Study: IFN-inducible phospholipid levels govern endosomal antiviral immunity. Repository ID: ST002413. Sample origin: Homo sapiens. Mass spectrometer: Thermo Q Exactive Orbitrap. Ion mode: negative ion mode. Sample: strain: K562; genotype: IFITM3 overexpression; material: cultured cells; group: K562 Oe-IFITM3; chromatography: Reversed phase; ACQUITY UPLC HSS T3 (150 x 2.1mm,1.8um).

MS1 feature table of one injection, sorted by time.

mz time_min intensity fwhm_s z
567.393 15.06 9.1e3 29 -
196.025 15.06 8.4e3 24 -
298.248 15.06 8.0e3 14 -
214.190 15.06 7.9e3 14 -
334.952 15.06 7.6e3 18 -
347.955 15.09 9.6e3 24 -
355.113 15.09 9.3e3 11 -
515.392 15.09 8.5e3 19 -
759.503 15.09 7.8e3 13 -
529.149 15.09 7.1e3 11 -
888.673 15.11 1.1e4 38 -
1447.968 15.11 1.0e4 18 1
201.150 15.11 7.0e3 21 -
489.193 15.13 1.8e4 127 -
980.683 15.13 1.1e4 35 -
993.698 15.13 8.8e3 10 -
296.225 15.13 8.5e3 13 -
645.534 15.13 7.8e3 10 -
563.402 15.13 7.5e3 8 -
405.225 15.16 1.1e4 14 -
494.362 15.16 1.0e4 17 -
431.198 15.16 9.8e3 19 -
423.163 15.16 9.3e3 11 -
521.330 15.16 8.2e3 14 -
988.797 15.16 6.8e3 13 -
196.994 15.18 1.1e4 42 -
455.253 15.18 9.4e3 15 -
307.079 15.18 9.2e3 10 -
420.325 15.18 9.2e3 8 -
584.357 15.18 8.4e3 27 -
277.029 15.18 8.1e3 10 -
717.575 15.18 7.6e3 10 -
867.597 15.18 7.4e3 7 -
751.508 15.18 6.7e3 10 -
203.033 15.20 1.6e4 26 -
409.407 15.20 1.6e4 6 -
520.354 15.20 9.5e3 23 -
744.396 15.20 8.1e3 10 -
189.017 15.23 2.6e4 122 -
393.286 15.23 1.6e4 222 -
368.244 15.23 1.2e4 35 -
453.306 15.23 1.2e4 148 -
469.268 15.23 9.8e3 8 -
938.637 15.23 9.2e3 17 -
419.241 15.23 8.8e3 14 -
451.312 15.23 8.6e3 6 -
527.293 15.23 7.3e3 8 -
879.610 15.25 2.2e4 235 -
1473.985 15.25 1.6e4 15 1
737.646 15.25 1.4e4 8 -
914.690 15.25 1.3e4 52 -
266.942 15.25 1.0e4 6 -
474.340 15.25 1.0e4 19 -
537.325 15.25 1.0e4 102 -
987.795 15.25 9.9e3 31 -
433.257 15.25 9.7e3 10 -
252.948 15.25 8.9e3 17 -
697.388 15.25 8.9e3 7 -
755.358 15.25 7.9e3 6 -
711.630 15.27 2.7e4 10 1
695.642 15.27 2.5e4 6 -
226.963 15.27 2.1e4 7 -
720.655 15.27 1.7e4 6 -
346.939 15.27 7.8e3 8 -
809.622 15.30 1.6e4 6 -
157.885 15.32 3.5e4 7 -
163.888 15.32 3.4e4 7 -
258.902 15.32 3.3e4 7 -
178.888 15.32 3.2e4 18 -
223.021 15.32 3.0e4 6 -
160.887 15.32 2.5e4 7 -
305.024 15.32 2.3e4 16 -
175.889 15.32 2.2e4 15 -
156.990 15.32 2.1e4 21 -
176.888 15.32 2.0e4 17 -
187.098 15.32 2.0e4 29 -
172.890 15.32 1.9e4 18 -
180.890 15.32 1.2e4 14 -
808.517 15.34 3.7e4 8 -
509.150 15.34 1.9e4 8 -
173.082 15.34 1.3e4 13 -
506.150 15.34 1.2e4 10 -
507.150 15.34 1.0e4 7 -
508.151 15.34 9.4e3 7 -
725.517 15.37 3.6e4 7 1
250.868 15.37 3.2e4 8 -
175.025 15.37 3.2e4 4 -
203.056 15.37 3.1e4 4 -
437.269 15.37 2.8e4 7 -
774.570 15.37 2.8e4 7 -
802.565 15.37 2.7e4 6 1
255.867 15.37 2.2e4 8 -
758.502 15.37 2.2e4 4 -
258.869 15.37 2.2e4 7 -
252.867 15.37 2.1e4 6 -
524.302 15.37 1.7e4 4 -
816.579 15.37 1.5e4 7 -
721.485 15.37 1.3e4 7 -
697.485 15.37 1.1e4 8 -
247.018 15.37 1.0e4 12 -
295.229 15.37 1.0e4 121 -
154.947 15.39 3.5e4 11 -
273.884 15.39 2.7e4 8 -
172.958 15.39 2.2e4 14 -
177.903 15.39 1.6e4 10 -
278.918 15.39 1.3e4 12 -
332.844 15.39 1.2e4 4 -
162.019 15.39 1.1e4 101 -
216.862 15.39 8.6e3 10 -
320.853 15.41 3.5e4 8 -
154.975 15.41 2.4e4 8 -
276.860 15.41 2.0e4 12 -
190.883 15.41 1.9e4 17 -
351.839 15.41 1.8e4 8 -
280.918 15.41 1.7e4 14 -
276.921 15.41 1.7e4 12 -
267.863 15.41 1.7e4 8 -
275.863 15.41 1.2e4 8 -
428.818 15.41 1.2e4 6 -
294.832 15.41 1.2e4 8 -
319.848 15.41 1.1e4 7 -
220.860 15.41 1.0e4 8 -
220.900 15.41 9.2e3 13 -
206.879 15.41 9.2e3 12 -
338.859 15.41 8.3e3 11 -
308.910 15.41 8.2e3 11 -
218.860 15.41 5.6e3 6 -
228.065 15.41 5.4e3 11 -
191.884 15.44 3.7e4 16 -
274.858 15.44 3.6e4 11 -
184.859 15.44 3.2e4 16 -
181.857 15.44 3.1e4 16 -
260.819 15.44 2.9e4 11 -
273.861 15.44 2.9e4 10 -
259.820 15.44 2.5e4 10 -
282.919 15.44 2.5e4 12 -
256.821 15.44 2.5e4 10 -
193.884 15.44 2.3e4 15 -
188.884 15.44 2.3e4 14 -
207.879 15.44 2.2e4 12 -
354.063 15.44 2.1e4 15 -
261.820 15.44 1.9e4 11 -
216.849 15.44 1.8e4 18 -
212.846 15.44 1.6e4 16 -
294.810 15.44 1.5e4 7 -
205.878 15.44 1.4e4 14 -
264.822 15.44 1.4e4 10 -
279.919 15.44 1.2e4 14 -
248.827 15.44 1.1e4 11 -
211.847 15.44 1.1e4 18 -
281.919 15.44 1.1e4 7 -
219.861 15.44 1.1e4 10 -
292.809 15.44 1.0e4 7 -
402.998 15.44 8.8e3 11 -
220.914 15.44 8.0e3 11 -
335.858 15.44 7.4e3 10 -
311.910 15.44 7.1e3 8 -
291.810 15.44 6.2e3 8 -
217.900 15.44 6.0e3 10 -
233.870 15.44 5.7e3 10 -
309.912 15.44 5.6e3 11 -
302.918 15.44 4.8e3 16 -
214.847 15.46 3.6e4 16 -
248.974 15.46 2.8e4 21 -
234.893 15.46 2.8e4 11 -
219.879 15.46 2.4e4 13 -
230.896 15.46 2.4e4 11 -
233.895 15.46 2.3e4 15 -
224.881 15.46 1.9e4 12 -
174.947 15.46 1.9e4 12 -
386.949 15.46 1.8e4 15 -
232.894 15.46 1.6e4 11 -
235.895 15.46 1.6e4 12 -
213.847 15.46 1.6e4 15 -
201.880 15.46 1.4e4 14 -
258.819 15.46 1.3e4 11 -
242.861 15.46 1.2e4 13 -
314.908 15.46 1.1e4 12 -
209.881 15.46 1.0e4 11 -
194.879 15.46 1.0e4 11 -
163.890 15.46 8.6e3 7 -
203.878 15.46 7.8e3 16 -
354.959 15.46 7.5e3 11 -
168.043 15.46 7.1e3 14 -
184.986 15.46 6.9e3 14 -
209.005 15.46 6.8e3 14 -
312.911 15.46 6.4e3 14 -
341.858 15.46 5.4e3 9 -
328.881 15.46 5.0e3 23 -
150.889 15.46 5.0e3 30 -
184.890 15.48 3.7e4 12 -
188.888 15.48 3.6e4 12 -
187.889 15.48 3.4e4 14 -
505.991 15.48 3.0e4 12 -
220.878 15.48 2.7e4 13 -
189.889 15.48 2.4e4 17 -
216.880 15.48 2.4e4 12 -
192.890 15.48 2.3e4 11 -
186.888 15.48 2.2e4 11 -
260.893 15.48 2.1e4 36 -
268.943 15.48 2.0e4 27 -
221.025 15.48 1.8e4 13 -
191.020 15.48 1.8e4 13 -
221.879 15.48 1.7e4 11 -
260.977 15.48 1.4e4 57 -
196.879 15.48 1.3e4 16 -
611.147 15.48 1.1e4 16 -
442.019 15.48 1.0e4 11 -
482.964 15.48 8.8e3 9 -
320.915 15.48 7.6e3 21 -
318.878 15.48 6.9e3 18 -
276.868 15.48 6.9e3 14 -
274.851 15.48 5.2e3 13 -
351.959 15.48 4.9e3 15 -
364.962 15.50 2.7e4 46 -
360.972 15.50 1.7e4 11 -
218.878 15.50 1.5e4 12 -
166.975 15.50 1.1e4 10 -
350.947 15.50 1.1e4 21 -
176.936 15.50 1.0e4 14 -
207.009 15.50 1.0e4 12 -
179.014 15.50 8.8e3 10 -
385.949 15.50 7.1e3 23 -
344.902 15.50 6.2e3 8 -
410.989 15.50 6.0e3 53 -
440.874 15.50 6.0e3 15 -
1465.976 15.50 5.8e3 13 -
246.961 15.50 5.6e3 14 -
340.995 15.50 5.2e3 7 -
164.957 15.53 1.9e4 17 -
298.933 15.53 1.8e4 28 -
286.935 15.53 1.4e4 10 -
346.057 15.53 1.3e4 18 -
198.918 15.53 1.0e4 20 -
194.947 15.53 9.3e3 20 -
328.986 15.53 9.2e3 64 -
1365.978 15.53 6.4e3 63 -
302.904 15.53 5.7e3 12 -
366.920 15.53 5.2e3 6 -
259.023 15.53 4.2e3 7 -
462.940 15.53 3.9e3 18 -
347.041 15.55 1.9e4 18 -
358.871 15.55 1.2e4 14 -
424.901 15.55 1.0e4 33 -
506.904 15.55 5.9e3 16 -
388.951 15.55 5.7e3 20 -
456.849 15.55 5.5e3 14 -
243.161 15.55 4.9e3 9 -
216.929 15.56 1.8e4 45 -
196.895 15.56 1.8e4 27 -
339.994 15.56 1.1e4 10 -
200.955 15.56 1.0e4 56 -
348.960 15.56 6.4e3 9 -
380.853 15.56 5.8e3 23 -
295.265 15.56 4.5e3 14 -
157.061 15.56 4.3e3 38 -
211.098 15.56 3.7e3 7 -
336.889 15.57 1.5e4 14 -
167.020 15.57 6.3e3 13 -
352.958 15.57 6.2e3 11 -
469.031 15.57 5.4e3 39 -
342.897 15.58 1.8e4 25 -
384.948 15.58 1.1e4 20 -
380.936 15.58 9.1e3 31 -
250.146 15.58 5.0e3 23 -
462.857 15.60 5.9e3 12 -
478.830 15.60 5.9e3 18 -
232.062 15.60 4.4e3 36 -
255.247 15.60 4.4e3 6 -
227.042 15.61 1.2e4 18 -
325.313 15.61 4.5e3 26 -
311.224 15.62 3.8e3 5 -
271.193 15.65 4.4e3 4 -
172.142 15.65 3.9e3 5 -
331.001 15.65 3.7e3 4 -
232.966 15.66 6.0e3 22 -
345.017 15.66 3.7e3 6 -
150.067 15.68 1.1e4 18 -
317.891 15.68 3.9e3 7 -
255.247 15.69 4.7e3 3 -
446.966 15.70 1.2e4 36 -
197.082 15.70 4.9e3 41 -
352.947 15.72 6.1e3 51 -
222.125 15.72 4.4e3 17 -
265.218 15.72 3.9e3 12 -
528.969 15.73 6.7e3 17 -
150.067 15.74 1.8e4 7 -
210.067 15.74 5.0e3 42 -
154.098 15.74 4.2e3 15 -
201.859 15.74 4.0e3 10 -
170.118 15.74 4.0e3 7 -
311.170 15.75 9.3e3 4 -
325.186 15.75 7.8e3 6 -
293.250 15.75 4.7e3 24 -
255.161 15.75 4.3e3 33 -
184.061 15.75 4.0e3 13 -
225.114 15.75 3.8e3 4 -
339.328 15.76 4.0e3 9 -
301.907 15.77 4.6e3 35 -
231.126 15.78 4.7e3 10 -
182.093 15.78 4.0e3 9 -
221.082 15.78 3.9e3 12 -
278.860 15.78 3.7e3 5 -
262.956 15.79 4.2e3 29 -
160.973 15.79 4.0e3 7 -
164.071 15.79 3.9e3 9 -
345.017 15.80 4.8e3 46 -
162.897 15.80 3.7e3 9 -
251.115 15.81 4.0e3 35 -
285.208 15.81 3.9e3 10 -
314.970 15.81 3.8e3 19 -
150.067 15.83 1.6e4 5 -
310.936 15.84 5.0e3 22 -
282.209 15.85 5.2e3 23 -
191.094 15.85 4.5e3 17 -
208.109 15.85 4.2e3 18 -
211.098 15.85 3.8e3 11 -
269.177 15.86 4.2e3 38 -
194.989 15.86 3.8e3 16 -
338.837 15.86 3.7e3 23 -
175.062 15.87 3.9e3 7 -
193.087 15.87 3.7e3 30 -
588.907 15.88 3.8e3 7 -
159.939 15.90 3.8e3 4 -
280.853 15.91 5.2e3 3 -
528.969 15.91 4.8e3 32 -
367.937 15.92 5.9e3 46 -
239.913 15.92 3.8e3 14 -
237.150 15.93 5.1e3 9 -
432.950 15.93 3.8e3 17 -
278.860 15.94 4.1e3 12 -
270.089 15.95 5.1e3 51 -
456.849 15.96 4.1e3 12 -
240.866 15.96 3.7e3 18 -
243.954 15.97 6.6e3 37 -
311.170 15.98 4.0e3 9 -
200.137 15.99 3.9e3 32 -
402.918 16.01 5.4e3 27 -
255.074 16.02 1.6e4 69 -
153.092 16.02 5.4e3 17 -
182.082 16.03 4.3e3 76 -
368.978 16.03 4.2e3 28 -
189.078 16.04 4.3e3 54 -
286.975 16.06 7.1e3 59 -
462.857 16.06 5.2e3 8 -
293.250 16.06 4.9e3 31 -
274.888 16.06 4.9e3 16 -
192.078 16.06 4.3e3 14 -
180.078 16.06 4.1e3 31 -
231.126 16.06 3.7e3 7 -
295.265 16.07 3.9e3 20 -
345.871 16.07 3.7e3 9 -
271.086 16.09 5.5e3 39 -
204.971 16.10 8.4e3 60 -
258.914 16.10 8.3e3 42 -
215.093 16.10 4.3e3 49 -
168.114 16.11 4.1e3 6 -
812.548 16.12 3.7e3 3 -
1465.971 16.12 5.0e3 6 -
285.934 16.13 8.1e3 45 -
340.918 16.13 6.3e3 33 -
257.213 16.15 3.9e3 20 -
150.067 16.16 1.9e4 21 -
159.102 16.16 1.4e4 222 -
255.220 16.16 5.2e3 41 -
304.941 16.17 7.1e3 50 -
209.119 16.17 4.7e3 30 -
270.093 16.17 4.7e3 16 -
243.125 16.18 3.9e3 23 -
285.208 16.19 4.1e3 9 -
178.888 16.19 3.7e3 22 -
237.187 16.20 3.8e3 32 -
1165.990 16.20 3.8e3 3 -
158.893 16.21 1.9e4 12 -
787.535 16.21 3.9e3 2 -
255.247 16.22 4.8e3 7 -
257.152 16.23 3.7e3 10 -
202.026 16.24 5.3e3 5 -
311.170 16.24 4.3e3 3 -
197.130 16.26 4.1e3 27 -
249.150 16.27 4.7e3 34 -
237.150 16.27 4.3e3 10 -
434.950 16.29 4.0e3 25 -
270.093 16.31 4.2e3 5 -
166.062 16.31 3.7e3 32 -
150.067 16.33 2.0e4 5 -
225.114 16.33 4.5e3 28 -
195.139 16.33 4.2e3 54 -
248.141 16.33 3.8e3 10 -
160.935 16.34 1.4e4 29 -
164.083 16.34 1.6e4 43 -
1465.970 16.34 3.9e3 3 -
188.083 16.35 5.6e3 17 -
1380.998 16.37 4.0e3 7 -
1165.992 16.37 3.9e3 3 -
193.098 16.37 3.9e3 37 -
311.170 16.38 7.8e3 3 -
227.042 16.39 3.9e3 22 -
161.894 16.40 1.6e4 15 -
257.213 16.41 3.7e3 5 -
